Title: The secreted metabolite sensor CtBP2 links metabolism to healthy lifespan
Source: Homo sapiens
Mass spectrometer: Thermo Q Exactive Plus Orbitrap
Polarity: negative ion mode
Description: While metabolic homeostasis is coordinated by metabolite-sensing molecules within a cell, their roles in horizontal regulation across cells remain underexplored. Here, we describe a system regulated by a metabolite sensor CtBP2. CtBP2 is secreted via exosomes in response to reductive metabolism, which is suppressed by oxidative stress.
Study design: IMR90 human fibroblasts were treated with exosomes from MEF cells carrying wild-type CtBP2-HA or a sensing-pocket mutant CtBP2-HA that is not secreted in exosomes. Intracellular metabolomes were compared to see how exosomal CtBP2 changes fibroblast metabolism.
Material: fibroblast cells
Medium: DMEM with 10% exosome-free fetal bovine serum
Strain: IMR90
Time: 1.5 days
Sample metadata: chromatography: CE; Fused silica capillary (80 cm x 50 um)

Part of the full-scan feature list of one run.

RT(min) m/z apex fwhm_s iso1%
2.79 364.960 1.1e5 3 -
2.79 410.987 9.2e4 2 8
2.79 446.963 7.8e4 3 8
2.79 238.994 3.0e4 3 8
2.79 468.945 2.9e4 3 -
2.79 462.937 1.9e4 3 -
2.79 360.989 1.8e4 3 -
2.79 450.980 1.7e4 3 -
2.79 590.967 1.6e4 2 -
2.79 532.982 1.5e4 2 -
2.79 680.958 1.5e4 2 -
2.79 566.922 1.2e4 3 -
2.79 508.964 1.2e4 3 -
2.79 424.981 9.8e3 3 -
2.79 576.972 8.6e3 3 -
2.79 568.985 8.5e3 2 -
2.79 612.949 7.8e3 2 -
2.79 504.970 7.7e3 2 -
2.79 516.951 7.4e3 3 -
2.79 634.931 6.8e3 2 -
2.79 524.995 6.7e3 2 -
2.79 650.988 6.4e3 2 -
2.79 590.941 5.0e3 2 -
2.79 486.982 4.9e3 2 -
2.80 246.981 6.8e4 3 6
2.80 99.006 3.7e4 4 -
2.80 380.934 2.3e4 3 -
2.80 386.942 2.1e4 3 -
2.80 368.977 1.8e4 3 -
2.80 278.986 1.5e4 3 -
2.80 484.919 1.4e4 3 -
2.80 426.961 1.1e4 3 -
2.80 113.022 9.7e3 4 -
2.80 424.898 9.7e3 3 -
2.80 506.901 9.0e3 3 -
2.80 552.928 8.8e3 3 -
2.80 304.939 7.6e3 3 -
2.80 470.925 7.4e3 3 -
2.80 494.969 7.2e3 3 -
2.80 241.093 5.5e3 3 -
2.80 762.039 5.5e3 5 -
2.81 178.973 1.1e5 5 -
2.81 156.991 5.9e4 7 8
2.81 200.954 3.4e4 4 -
2.81 298.931 2.6e4 4 -
2.81 286.974 1.7e4 3 -
2.81 342.895 1.6e4 3 -
2.81 204.970 1.5e4 4 -
2.81 402.916 1.4e4 3 -
2.81 322.950 1.2e4 3 -
2.81 262.955 1.0e4 4 -
2.81 258.987 9.4e3 4 -
2.81 352.945 7.8e3 3 -
2.81 388.922 7.6e3 3 -
2.81 320.913 7.4e3 4 -
2.81 196.983 6.3e3 4 -
2.81 434.948 5.8e3 3 -
2.81 344.932 5.3e3 2 -
2.81 440.872 4.8e3 3 -
2.81 94.981 2.9e4 2 -
2.81 176.984 1.7e4 5 -
2.81 240.947 1.1e4 3 -
2.81 206.950 9.7e3 4 -
2.81 278.932 9.7e3 3 -
2.81 144.975 8.6e3 3 -
2.81 276.950 7.8e3 5 -
2.81 306.919 6.7e3 4 -
2.81 270.942 6.5e3 3 -
2.82 260.892 2.7e4 4 -
2.82 158.944 1.2e4 6 -
2.82 224.916 1.2e4 4 -
2.82 76.970 1.1e4 3 -
2.82 358.869 1.1e4 5 -
2.82 182.988 1.1e4 4 -
2.82 276.866 8.4e3 6 -
2.82 264.908 5.3e3 2 -
2.83 78.959 3.4e5 3 -
2.83 216.928 6.2e4 3 -
2.83 336.887 2.2e4 8 -
2.83 238.910 1.4e4 7 -
2.83 214.939 1.2e4 3 -
2.83 134.973 8.9e3 7 -
2.83 236.921 7.2e3 3 -
2.83 380.851 7.0e3 4 -
2.83 300.885 6.7e3 4 -
2.83 478.828 6.4e3 5 -
2.83 204.913 5.6e3 4 -
2.83 374.843 5.1e3 6 -
2.83 240.890 4.9e3 5 -
2.83 318.877 4.8e3 6 -
2.86 78.959 3.2e5 3 -
2.86 456.846 8.6e3 8 -
2.87 214.939 1.3e4 7 -
2.87 352.861 7.8e3 13 -
2.88 216.928 5.4e4 11 -
2.88 180.952 6.1e3 7 -
2.89 174.947 2.9e4 6 -
2.89 314.905 2.2e4 21 -
2.89 176.936 1.6e4 5 -
2.89 232.902 1.1e4 20 -
